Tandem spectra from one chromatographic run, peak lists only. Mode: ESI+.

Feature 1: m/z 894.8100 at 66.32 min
124.9999 [4] 184.0734 [100] 317.2090 [12] 318.2112 [3] 319.2244 [4] 575.5026 [3] 577.5161 [3] 611.4653 [8] 612.4706 [4] 613.4838 [3] 637.4799 [9] 638.4849 [5]

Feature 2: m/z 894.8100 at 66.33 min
184.0291 [5] 317.2288 [2] 547.5408 [2] 549.5328 [46] 550.6520 [2] 551.5760 [44] 575.5547 [94] 576.7699 [4] 577.5661 [100] 578.5370 [4] 593.5912 [8] 603.5895 [2] 611.4904 [3] 612.5886 [4] 613.6257 [5] 615.5939 [2] 621.5343 [2] 637.6266 [5] 638.5444 [5] 639.5198 [6] 709.6604 [3] 809.6782 [3] 831.7894 [35] 836.7013 [4] 849.7769 [5] 876.8517 [9] 894.8134 [84]

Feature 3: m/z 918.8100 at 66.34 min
573.5607 [15] 575.6504 [89] 576.6182 [10] 577.6587 [37] 579.6151 [15] 589.5139 [10] 590.5666 [15] 591.5524 [73] 592.4852 [9] 593.5929 [15] 601.6296 [54] 603.6305 [46] 605.6802 [10] 616.5963 [24] 617.5636 [100] 618.5303 [13] 619.6519 [43] 637.5646 [15] 733.7953 [11] 756.6865 [26] 836.8016 [9] 855.7783 [69] 858.7180 [11] 859.7762 [15] 873.1260 [16] 873.8412 [88] 900.8820 [61] 901.8424 [16]

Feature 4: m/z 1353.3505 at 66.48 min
281.1111 [35] 282.0688 [15] 324.9639 [46] 340.0393 [9] 340.9212 [49] 341.8644 [29] 355.1035 [100] 356.0609 [31] 371.1293 [67] 372.1027 [28] 429.0880 [72] 430.1038 [27] 445.1260 [77] 446.0273 [23] 503.1187 [21] 504.0732 [5] 519.0378 [21] 520.0970 [8] 702.4364 [7] 767.5039 [6] 890.4664 [7] 927.0183 [5] 1151.2189 [7] 1253.1810 [7] 1262.2670 [16] 1282.0059 [7] 1335.4320 [14] 1336.3398 [5]

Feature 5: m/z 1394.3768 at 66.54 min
447.7632 [28] 504.2721 [49] 547.5944 [52] 660.6443 [34] 762.8113 [25] 787.8346 [37] 823.7537 [37] 847.7576 [19] 994.9198 [15] 1046.8726 [57] 1209.2615 [21] 1228.4192 [100] 1331.7615 [44] 1347.2310 [90] 1365.4551 [44] 1377.5354 [84]

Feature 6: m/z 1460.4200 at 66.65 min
726.6656 [27] 808.8402 [75] 838.9000 [9] 887.1049 [37] 1148.7047 [28] 1373.0450 [21] 1399.6334 [24] 1402.5127 [47] 1412.3770 [14] 1431.5657 [27] 1442.3160 [100]

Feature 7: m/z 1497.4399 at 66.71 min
741.5984 [6] 744.6376 [7] 748.8112 [12] 772.8304 [9] 852.7972 [12] 870.6202 [10] 873.6001 [22] 874.4658 [28] 875.6110 [13] 877.6029 [32] 878.7620 [18] 879.6135 [55] 880.5338 [8] 881.7389 [25] 895.6788 [54] 896.6143 [50] 897.6409 [62] 898.5746 [100] 899.6655 [23] 903.3888 [17] 942.7460 [6] 1095.6943 [11] 1167.4043 [13] 1195.3300 [18] 1213.8866 [13] 1240.8208 [21] 1455.2708 [9] 1479.4395 [15]

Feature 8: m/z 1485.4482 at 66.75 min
329.0329 [45] 453.8896 [42] 859.6624 [90] 871.8136 [24] 875.6794 [45] 887.7162 [61] 1288.3762 [100] 1469.0179 [98]

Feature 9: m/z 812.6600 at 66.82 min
184.0270 [18] 197.0197 [4] 207.9500 [3] 390.2834 [2] 392.2495 [2] 467.4135 [5] 474.4910 [2] 605.6427 [5] 627.5748 [100] 628.6056 [2] 629.5502 [4] 671.7201 [6] 714.6736 [3] 725.5850 [5] 752.6328 [6] 753.6000 [30] 754.7224 [3] 777.6840 [4] 794.8422 [9] 795.6945 [22]

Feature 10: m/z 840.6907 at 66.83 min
197.0132 [18] 543.4589 [5] 545.4993 [8] 569.5931 [2] 573.5388 [2] 597.5752 [5] 599.5651 [5] 601.5618 [3] 655.6069 [23] 656.6449 [4] 657.7301 [2] 763.6024 [3] 777.6875 [3] 779.8540 [14] 780.7065 [100] 781.6774 [40] 793.6174 [4] 795.6577 [21] 805.6427 [3] 822.8723 [3] 823.7373 [25]

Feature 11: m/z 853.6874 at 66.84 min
120.9662 [8] 124.9998 [2] 146.9821 [2] 162.9557 [5] 164.0086 [12] 184.0733 [100] 185.0770 [10] 426.4011 [2] 670.6093 [8] 690.6472 [12] 712.6296 [17] 794.5938 [3]

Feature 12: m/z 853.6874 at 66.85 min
183.9634 [7] 597.4833 [5] 670.6273 [4] 711.6857 [7] 712.6583 [100] 713.3259 [3] 794.5577 [68] 809.7134 [3] 810.6561 [25] 835.6595 [11] 836.6869 [4]

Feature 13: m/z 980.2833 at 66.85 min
147.0658 [6] 149.0450 [100] 167.0556 [20] 207.0318 [6] 209.0121 [5] 221.0845 [72] 225.0431 [65] 227.0213 [4] 239.0950 [34] 265.0185 [4] 266.9987 [9] 268.9786 [3] 281.0515 [71] 283.0293 [3] 285.0099 [54] 299.0622 [96] 324.9880 [9] 326.9649 [9] 341.0182 [50] 342.9994 [3] 344.9767 [32] 355.0703 [36] 359.0290 [81] 400.9853 [17] 415.0373 [17] 418.9954 [9] 429.0868 [3] 475.0035 [3]

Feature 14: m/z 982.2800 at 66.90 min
149.0449 [100] 167.0549 [17] 221.0845 [85] 222.0852 [18] 223.0807 [10] 225.0426 [56] 239.0950 [29] 281.0516 [61] 282.0519 [15] 283.0475 [11] 285.0092 [34] 299.0623 [79] 300.0621 [26] 301.0594 [20] 341.0174 [50] 342.0166 [17] 343.0151 [23] 344.9747 [16] 346.9773 [10] 355.0701 [53] 356.0697 [23] 357.0678 [20] 359.0285 [58] 360.0282 [28] 361.0265 [31] 415.0367 [22] 416.0316 [10] 417.0358 [16]

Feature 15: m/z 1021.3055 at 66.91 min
565.5007 [14] 577.7150 [30] 613.4571 [30] 632.5065 [13] 640.4873 [20] 654.6113 [28] 660.5984 [19] 701.5156 [12] 740.9357 [23] 764.4899 [46] 831.2581 [21] 839.8247 [46] 840.5403 [25] 843.7891 [16] 859.1490 [25] 859.7843 [24] 863.8545 [15] 865.8734 [18] 872.9530 [15] 877.9567 [28] 888.9337 [13] 943.9408 [37] 945.6567 [39] 958.7104 [36] 960.2899 [23] 985.7849 [28] 1002.9343 [74] 1003.9525 [100]

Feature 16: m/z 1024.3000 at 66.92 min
341.0652 [27] 371.1621 [85] 415.3184 [52] 442.3582 [46] 475.1721 [50] 517.3253 [26] 519.5958 [27] 599.4060 [25] 603.3855 [71] 635.3449 [57] 717.5406 [19] 740.6692 [28] 756.6281 [46] 759.2858 [24] 837.7767 [51] 838.8158 [30] 894.9827 [57] 919.0399 [35] 947.7540 [31] 950.9053 [25] 964.3978 [88] 965.8348 [52] 981.2015 [56] 981.9368 [49] 988.8594 [26] 1005.9777 [100] 1007.3927 [93] 1008.2546 [15]

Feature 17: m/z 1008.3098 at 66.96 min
221.2102 [16] 267.0492 [18] 341.0822 [28] 355.0875 [27] 429.2181 [31] 436.1111 [15] 501.7401 [33] 503.1906 [70] 619.8048 [28] 723.6547 [16] 747.8702 [14] 753.8306 [14] 755.4641 [22] 761.7671 [20] 779.8185 [17] 835.9011 [18] 911.0905 [16] 915.7343 [15] 924.9871 [15] 948.7599 [18] 949.7772 [33] 950.6094 [22] 960.3337 [14] 970.0485 [32] 980.9459 [16] 990.0986 [100] 990.8287 [38] 991.5990 [35]

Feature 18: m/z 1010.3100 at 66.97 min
264.1620 [12] 281.0162 [10] 327.1313 [11] 356.2847 [11] 365.9708 [15] 377.9968 [7] 430.1343 [16] 503.2612 [10] 504.4132 [19] 505.1327 [7] 529.2644 [20] 620.9980 [8] 631.6548 [8] 725.9297 [13] 802.8845 [18] 865.9235 [9] 897.7870 [7] 947.1335 [13] 950.8489 [40] 953.1144 [15] 965.7361 [10] 973.9188 [15] 979.3279 [8] 982.0564 [25] 990.3018 [8] 992.0565 [100] 992.9099 [34] 994.2279 [7]

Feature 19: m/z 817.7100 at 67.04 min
184.0405 [100] 185.0170 [14] 186.0258 [3] 798.7496 [9] 799.7751 [15]

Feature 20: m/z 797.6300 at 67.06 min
95.0857 [6] 104.1079 [2] 107.0857 [2] 109.1013 [4] 121.1014 [4] 123.1170 [4] 125.0001 [3] 135.1168 [3] 149.1327 [4] 161.1327 [3] 163.1478 [3] 175.1466 [2] 177.1648 [3] 184.0734 [100] 189.1645 [2] 196.0730 [8] 197.0809 [92] 198.0842 [32] 199.0855 [3] 215.1786 [2] 235.0972 [4] 237.1120 [4] 264.2693 [5] 614.6254 [2] 766.6161 [4] 797.6370 [85]

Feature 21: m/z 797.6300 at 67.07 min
183.9733 [42] 196.9858 [93] 198.0019 [34] 237.1165 [12] 542.5536 [11] 577.4327 [10] 587.5466 [12] 599.6710 [17] 600.6757 [17] 601.6716 [19] 612.6462 [9] 613.6112 [12] 614.7036 [32] 646.5168 [13] 647.5322 [11] 656.6214 [60] 673.6260 [15] 714.5999 [15] 715.6251 [28] 737.6866 [15] 738.6592 [100] 754.5549 [10] 755.6455 [9] 764.6813 [13] 765.6929 [41] 766.6211 [19] 778.9067 [14] 779.7064 [51]

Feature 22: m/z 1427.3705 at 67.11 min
388.2518 [9] 577.5668 [48] 833.7693 [3] 851.5948 [100] 852.7681 [30] 908.9952 [7] 1369.5155 [5] 1384.9801 [4] 1392.6647 [4]

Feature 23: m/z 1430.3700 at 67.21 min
577.6399 [48] 578.6566 [48] 579.4445 [30] 618.7275 [32] 835.5251 [100] 852.6317 [66] 853.5972 [44] 1158.3882 [42] 1178.4563 [20] 1257.1473 [35] 1356.3801 [14]

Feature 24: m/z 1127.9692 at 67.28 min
355.1304 [18] 754.6305 [9] 837.9476 [17] 838.9313 [16] 872.0409 [10] 884.0276 [10] 910.4152 [9] 952.4196 [10] 954.0870 [16] 955.8920 [10] 968.0377 [9] 1028.0767 [12] 1029.3876 [12] 1040.1403 [20] 1049.9834 [17] 1065.1526 [10] 1066.1715 [20] 1067.2076 [12] 1067.9596 [33] 1069.0771 [9] 1070.1930 [10] 1082.5381 [12] 1083.4550 [23] 1093.0359 [11] 1096.0597 [16] 1109.3025 [13] 1110.0579 [100] 1111.2764 [45]

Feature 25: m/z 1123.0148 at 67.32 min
385.3588 [9] 477.3900 [9] 564.3333 [11] 588.5220 [17] 633.6367 [10] 696.0298 [11] 757.4788 [13] 768.4080 [13] 832.7936 [13] 835.5323 [9] 837.7273 [11] 838.7415 [21] 914.8109 [10] 917.7112 [9] 965.8757 [25] 981.9781 [10] 1025.9875 [12] 1035.1282 [12] 1049.1787 [12] 1059.8551 [11] 1061.0842 [20] 1063.1631 [28] 1063.9769 [13] 1064.8840 [9] 1077.1790 [21] 1104.0554 [35] 1105.0068 [100] 1105.9696 [43]

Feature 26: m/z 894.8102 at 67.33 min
95.0856 [3] 124.9999 [3] 184.0733 [100] 577.5167 [2] 598.4907 [4] 599.4936 [3] 613.4806 [3] 639.4955 [3]

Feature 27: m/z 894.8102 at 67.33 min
183.9838 [10] 551.5267 [8] 575.5887 [8] 577.5326 [61] 578.5662 [36] 579.5638 [38] 593.5464 [17] 594.5186 [17] 595.5130 [30] 596.5164 [8] 597.5079 [22] 598.5414 [15] 599.5112 [19] 601.5281 [7] 605.6029 [7] 613.6154 [17] 615.5317 [8] 619.5920 [14] 620.6091 [44] 621.5632 [67] 639.6237 [28] 709.6432 [8] 753.7585 [7] 809.6790 [9] 836.6630 [8] 859.8385 [15] 877.0123 [18] 877.7844 [100]

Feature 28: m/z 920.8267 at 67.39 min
575.5468 [8] 576.5552 [11] 577.5607 [88] 591.6073 [14] 593.5746 [40] 601.6581 [6] 603.7007 [37] 604.7521 [9] 605.6095 [13] 618.6058 [12] 619.5737 [100] 620.5464 [14] 621.6007 [17] 622.6042 [5] 638.5338 [5] 639.6011 [13] 647.6617 [8] 664.6096 [10] 775.8583 [5] 835.7764 [33] 837.8208 [4] 838.7991 [21] 839.8877 [6] 857.8090 [18] 862.7538 [5] 875.8942 [18] 902.8175 [18] 903.8759 [17]

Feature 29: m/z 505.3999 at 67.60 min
169.0933 [5] 203.0070 [5] 221.1145 [9] 223.2152 [6] 281.0478 [51] 282.0070 [33] 283.0552 [71] 309.3107 [5] 311.2704 [7] 341.1461 [7] 343.1454 [9] 351.3217 [6] 381.2876 [4] 405.3541 [6] 417.1005 [22] 431.5269 [12] 445.4077 [14] 447.1792 [18] 448.4657 [4] 449.4744 [5] 459.4294 [12] 460.3018 [27] 461.4650 [4] 469.5372 [9] 487.4380 [100] 488.3875 [45] 489.1589 [12] 497.1695 [12]

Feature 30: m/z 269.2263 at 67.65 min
81.0920 [10] 93.0825 [32] 95.0836 [22] 107.0472 [24] 109.0682 [19] 119.0894 [14] 121.0636 [17] 123.1338 [12] 135.0954 [13] 145.0993 [15] 147.0636 [17] 157.1474 [11] 159.0567 [28] 161.1163 [20] 163.1162 [19] 171.0566 [11] 173.0607 [30] 175.1138 [44] 177.1772 [29] 185.1960 [18] 187.1059 [19] 189.1278 [32] 199.1042 [43] 201.1934 [15] 213.1068 [100] 227.1342 [28] 233.2358 [11] 251.1761 [39]

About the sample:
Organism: Mus musculus
MS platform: LTQ Orbitrap Velos
Preparation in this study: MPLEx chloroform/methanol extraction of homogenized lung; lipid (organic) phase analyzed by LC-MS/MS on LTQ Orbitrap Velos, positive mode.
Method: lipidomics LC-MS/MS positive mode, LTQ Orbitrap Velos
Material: lung
Time: 2 days
Project: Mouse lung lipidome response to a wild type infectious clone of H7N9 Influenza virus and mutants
